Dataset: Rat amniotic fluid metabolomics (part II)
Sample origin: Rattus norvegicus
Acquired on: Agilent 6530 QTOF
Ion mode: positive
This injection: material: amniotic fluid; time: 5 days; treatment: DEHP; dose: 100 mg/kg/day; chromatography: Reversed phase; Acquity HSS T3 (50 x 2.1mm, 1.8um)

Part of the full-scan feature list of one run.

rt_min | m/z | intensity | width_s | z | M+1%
22.57 | 293.180 | 3.6e4 | 4 | 1 | 19
22.57 | 334.208 | 1.5e4 | 3 | - | -
22.57 | 443.334 | 1.3e4 | 3 | 1 | 28
22.58 | 481.365 | 1.7e4 | 3 | - | -
22.58 | 487.360 | 1.2e4 | 3 | 1 | 27
22.58 | 522.597 | 1.6e4 | 3 | 1 | 42
22.60 | 304.262 | 1.9e5 | 5 | - | -
22.60 | 282.279 | 1.0e5 | 5 | 1 | 21
22.60 | 353.266 | 6.8e4 | 3 | 1 | 22
22.60 | 160.617 | 1.9e4 | 5 | 2 | 22
22.60 | 322.207 | 1.5e4 | 5 | - | -
22.60 | 366.236 | 1.2e4 | 4 | - | -
22.60 | 181.130 | 1.1e4 | 5 | 2 | 28
22.60 | 381.211 | 1.1e4 | 5 | 1 | 33
22.61 | 286.229 | 4.2e4 | 4 | - | -
22.61 | 269.227 | 4.1e4 | 3 | 1 | 21
22.61 | 287.235 | 1.9e4 | 4 | 1 | 19
22.62 | 213.640 | 1.2e4 | 17 | - | -
22.63 | 376.319 | 2.6e4 | 3 | - | -
22.63 | 206.632 | 1.3e4 | 22 | - | -
22.65 | 546.354 | 2.8e5 | 3 | 1 | 28
22.65 | 524.372 | 1.9e5 | 3 | 1 | 29
22.65 | 281.663 | 1.3e5 | 3 | 2 | 32
22.65 | 482.325 | 3.9e4 | 3 | 1 | 31
22.65 | 260.639 | 3.0e4 | 3 | 2 | 32
22.65 | 543.344 | 2.0e4 | 3 | 2 | 67
22.65 | 504.307 | 1.3e4 | 3 | 1 | 28
22.65 | 522.323 | 1.2e4 | 2 | 2 | 61
22.65 | 290.649 | 1.1e4 | 3 | 2 | 44
22.67 | 445.781 | 6.8e4 | 2 | 2 | 51
22.67 | 550.629 | 6.7e4 | 3 | 1 | 42
22.67 | 184.100 | 2.6e4 | 3 | - | -
22.67 | 424.758 | 1.2e4 | 2 | 1 | 19
22.68 | 367.195 | 2.0e5 | 3 | 1 | 22
22.68 | 329.247 | 1.8e5 | 3 | 1 | 22
22.68 | 385.167 | 7.1e4 | 3 | 1 | 24
22.68 | 373.211 | 4.7e4 | 3 | 1 | 23
22.68 | 695.435 | 4.6e4 | 2 | 1 | 49
22.68 | 671.435 | 3.5e4 | 2 | 1 | 45
22.69 | 379.282 | 1.2e5 | 3 | 1 | 22
22.69 | 343.195 | 1.2e5 | 3 | 1 | 21
22.69 | 305.249 | 9.0e4 | 3 | 1 | 22
22.69 | 361.168 | 4.7e4 | 3 | - | -
22.69 | 385.274 | 3.8e4 | 2 | 1 | 23
22.69 | 172.100 | 3.0e4 | 4 | 2 | 24
22.69 | 647.436 | 2.4e4 | 3 | - | -
22.69 | 363.165 | 1.8e4 | 3 | - | -
22.70 | 349.215 | 2.3e4 | 3 | - | -
22.70 | 623.435 | 1.4e4 | 2 | - | -
22.71 | 319.195 | 7.4e4 | 3 | 1 | 19
22.71 | 337.169 | 3.5e4 | 3 | 1 | 22
22.71 | 160.101 | 1.4e4 | 3 | - | -
22.73 | 481.366 | 1.2e4 | 4 | - | -
22.74 | 429.301 | 1.1e4 | 3 | 1 | 30
22.75 | 457.347 | 2.1e4 | 2 | 1 | 28
22.75 | 413.324 | 1.9e4 | 3 | 1 | 26
22.76 | 206.632 | 1.5e4 | 7 | - | -
22.76 | 501.377 | 1.4e4 | 3 | 1 | 34
22.76 | 545.403 | 1.2e4 | 3 | - | -
22.76 | 589.429 | 1.0e4 | 3 | 1 | 34
22.78 | 523.328 | 1.4e4 | 2 | - | -
22.81 | 406.327 | 1.6e4 | 3 | - | -
22.83 | 395.221 | 1.5e5 | 5 | 1 | 23
22.83 | 301.212 | 3.5e4 | 4 | 1 | 20
22.83 | 354.197 | 3.3e4 | 5 | - | -
22.83 | 168.614 | 3.2e4 | 5 | 2 | 25
22.83 | 341.201 | 2.4e4 | 3 | 1 | 18
22.83 | 393.222 | 1.7e4 | 3 | 1 | 24
22.83 | 635.390 | 1.4e4 | 3 | 1 | 42
22.83 | 352.195 | 1.3e4 | 4 | - | -
22.83 | 336.222 | 2.6e5 | 3 | 1 | 21
22.83 | 295.195 | 2.3e5 | 3 | 1 | 17
22.83 | 551.434 | 8.5e4 | 3 | 1 | 34
22.83 | 845.621 | 2.7e4 | 3 | 1 | 55
22.83 | 573.416 | 2.0e4 | 3 | 1 | 37
22.83 | 379.219 | 1.5e4 | 4 | 1 | 34
22.83 | 356.191 | 1.2e4 | 5 | - | -
22.83 | 491.369 | 1.1e4 | 3 | 1 | 35
22.84 | 369.210 | 3.2e4 | 3 | 1 | 27
22.84 | 306.276 | 2.1e4 | 5 | - | -
22.84 | 284.295 | 1.8e4 | 4 | 1 | 23
22.84 | 375.228 | 1.3e4 | 4 | 1 | 24
22.84 | 331.263 | 1.1e4 | 3 | 1 | 29
22.88 | 365.268 | 8.0e4 | 3 | 1 | 22
22.91 | 321.211 | 1.4e5 | 3 | 1 | 19
22.91 | 380.211 | 7.4e4 | 3 | 1 | 25
22.91 | 362.237 | 4.0e4 | 3 | - | -
22.91 | 603.461 | 2.8e4 | 3 | 1 | 42
22.91 | 327.227 | 1.9e4 | 3 | 1 | 18
22.91 | 339.283 | 1.2e4 | 6 | - | -
22.91 | 181.623 | 1.1e4 | 4 | - | -
22.92 | 332.293 | 1.4e5 | 3 | 1 | 21
22.92 | 310.310 | 5.5e4 | 3 | 1 | 22
22.92 | 381.296 | 4.2e4 | 3 | 1 | 29
22.92 | 383.311 | 1.3e4 | 3 | - | -
22.92 | 471.364 | 1.3e4 | 3 | 1 | 30
22.92 | 427.338 | 1.3e4 | 3 | 1 | 27
22.92 | 515.389 | 1.2e4 | 3 | 1 | 34
22.93 | 563.266 | 5.2e4 | 4 | 1 | 39
22.94 | 371.226 | 4.2e4 | 3 | 1 | 24
22.94 | 389.199 | 2.4e4 | 3 | 1 | 24
22.95 | 186.116 | 1.5e4 | 3 | 2 | 29
22.98 | 213.639 | 2.0e4 | 13 | 1 | 12
22.99 | 309.211 | 1.4e4 | 7 | 1 | 21
22.99 | 409.238 | 1.4e4 | 7 | 1 | 29
23.00 | 350.240 | 1.1e4 | 5 | - | -
23.01 | 358.309 | 3.7e4 | 3 | 1 | 24
23.03 | 551.358 | 1.5e4 | 3 | 1 | 34
23.03 | 518.344 | 1.1e4 | 3 | 2 | 56
23.03 | 269.247 | 1.4e4 | 4 | - | -
23.03 | 496.331 | 1.0e4 | 3 | 2 | 59
23.07 | 365.247 | 2.1e5 | 3 | 1 | 25
23.07 | 191.110 | 1.2e5 | 3 | 2 | 25
23.07 | 343.264 | 1.2e5 | 3 | 1 | 24
23.07 | 362.238 | 2.8e4 | 2 | 2 | 51
23.07 | 360.294 | 2.4e4 | 3 | 1 | 28
23.07 | 381.227 | 1.1e4 | 3 | 1 | 26
23.07 | 397.240 | 1.1e4 | 3 | - | -
23.08 | 413.269 | 3.3e5 | 3 | 1 | 25
23.08 | 391.286 | 1.8e4 | 3 | 1 | 29
23.08 | 436.344 | 1.3e4 | 3 | - | -
23.09 | 350.239 | 1.5e4 | 3 | 2 | 48
23.10 | 393.299 | 4.8e4 | 5 | 1 | 25
23.11 | 319.265 | 4.4e5 | 3 | 1 | 22
23.11 | 179.110 | 2.6e5 | 3 | 2 | 24
23.11 | 338.238 | 1.2e5 | 2 | 2 | 48
23.11 | 341.246 | 5.8e4 | 3 | 1 | 23
23.11 | 287.238 | 3.0e4 | 3 | 1 | 23
23.11 | 369.353 | 1.6e4 | 6 | 1 | 32
23.13 | 326.237 | 1.3e4 | 2 | 2 | 41
23.14 | 167.109 | 5.4e4 | 3 | 2 | 24
23.14 | 295.263 | 1.9e4 | 3 | 1 | 23
23.14 | 187.623 | 1.7e4 | 3 | 2 | 31
23.18 | 323.227 | 1.8e5 | 3 | 1 | 18
23.18 | 364.253 | 1.6e5 | 3 | 1 | 22
23.18 | 423.253 | 1.3e5 | 4 | 1 | 24
23.18 | 607.498 | 4.9e4 | 3 | 1 | 41
23.18 | 329.244 | 2.9e4 | 3 | 1 | 20
23.18 | 182.630 | 2.7e4 | 5 | 2 | 25
23.18 | 382.229 | 2.6e4 | 4 | 1 | 32
23.18 | 929.722 | 2.1e4 | 2 | 1 | 58
23.18 | 407.254 | 1.7e4 | 3 | 1 | 40
23.18 | 369.233 | 1.5e4 | 3 | 1 | 23
23.18 | 629.480 | 1.3e4 | 3 | 1 | 49
23.23 | 583.255 | 1.9e4 | 4 | 1 | 55
23.23 | 645.292 | 1.7e4 | 4 | 1 | 40
23.23 | 360.325 | 1.0e6 | 4 | 1 | 24
23.23 | 338.343 | 3.9e5 | 3 | 1 | 24
23.23 | 675.677 | 4.9e4 | 3 | 1 | 50
23.23 | 422.295 | 4.5e4 | 3 | - | -
23.23 | 209.162 | 2.9e4 | 3 | 2 | 28
23.23 | 394.263 | 2.3e4 | 3 | - | -
23.23 | 433.265 | 1.3e4 | 4 | 1 | 39
23.24 | 188.648 | 6.5e4 | 4 | 2 | 27
23.24 | 357.315 | 1.6e4 | 3 | 2 | 54
23.24 | 383.399 | 1.6e4 | 4 | 1 | 29
23.28 | 367.262 | 2.3e4 | 3 | 1 | 28
23.28 | 192.117 | 1.7e4 | 3 | 2 | 23
23.28 | 345.279 | 1.3e4 | 3 | 1 | 30
23.33 | 175.622 | 6.6e4 | 3 | 2 | 20
23.33 | 369.352 | 1.9e4 | 11 | 1 | 27
23.33 | 598.399 | 1.2e4 | 3 | 2 | 66
23.33 | 576.386 | 1.2e4 | 4 | 2 | 65
23.34 | 554.372 | 1.6e4 | 3 | 2 | 65
23.35 | 532.359 | 1.6e4 | 3 | 2 | 60
23.36 | 510.346 | 1.5e4 | 3 | 2 | 55
23.36 | 180.118 | 1.2e4 | 3 | 2 | 25
23.37 | 488.334 | 1.2e4 | 3 | 2 | 59
23.39 | 441.299 | 2.6e4 | 8 | 1 | 30
23.43 | 168.117 | 3.6e4 | 3 | 2 | 23
23.43 | 188.631 | 3.2e4 | 3 | 2 | 27
23.43 | 297.279 | 1.7e4 | 3 | 1 | 20
23.45 | 193.124 | 1.5e4 | 3 | 2 | 22
23.54 | 485.361 | 3.1e4 | 3 | 1 | 31
23.55 | 99.970 | 3.3e4 | 105 | - | -
23.57 | 184.986 | 8.8e4 | 105 | - | -
23.58 | 362.340 | 1.7e4 | 3 | 1 | 28
23.61 | 357.249 | 1.2e4 | 4 | 2 | 43
23.62 | 174.957 | 1.2e4 | 90 | - | -
23.64 | 388.356 | 1.7e4 | 3 | 1 | 25
23.66 | 696.578 | 5.4e4 | 40 | - | -
23.68 | 140.995 | 2.9e4 | 105 | - | -
23.70 | 701.559 | 2.0e4 | 4 | 1 | 47
23.71 | 370.258 | 3.4e4 | 4 | 2 | 44
23.71 | 723.551 | 1.1e4 | 2 | 1 | 44
23.72 | 469.331 | 4.7e4 | 8 | 1 | 30
23.77 | 697.581 | 1.6e4 | 40 | 1 | 19
23.78 | 695.575 | 1.1e5 | 40 | - | -
23.81 | 379.262 | 1.0e4 | 4 | 2 | 42
23.82 | 469.366 | 2.0e5 | 3 | 1 | 31
23.83 | 189.638 | 2.4e4 | 4 | 2 | 27
23.83 | 429.373 | 1.8e4 | 4 | 1 | 34
23.87 | 553.391 | 3.6e4 | 3 | 1 | 34
23.88 | 722.555 | 4.3e4 | 3 | - | -
23.88 | 723.569 | 2.0e4 | 4 | - | -
23.96 | 409.754 | 1.3e4 | 5 | 2 | 49
24.00 | 778.534 | 1.5e4 | 5 | 1 | 50
24.00 | 802.536 | 1.4e4 | 8 | 1 | 49
24.03 | 725.559 | 3.2e5 | 5 | 1 | 42
24.03 | 371.265 | 1.8e5 | 5 | 2 | 44
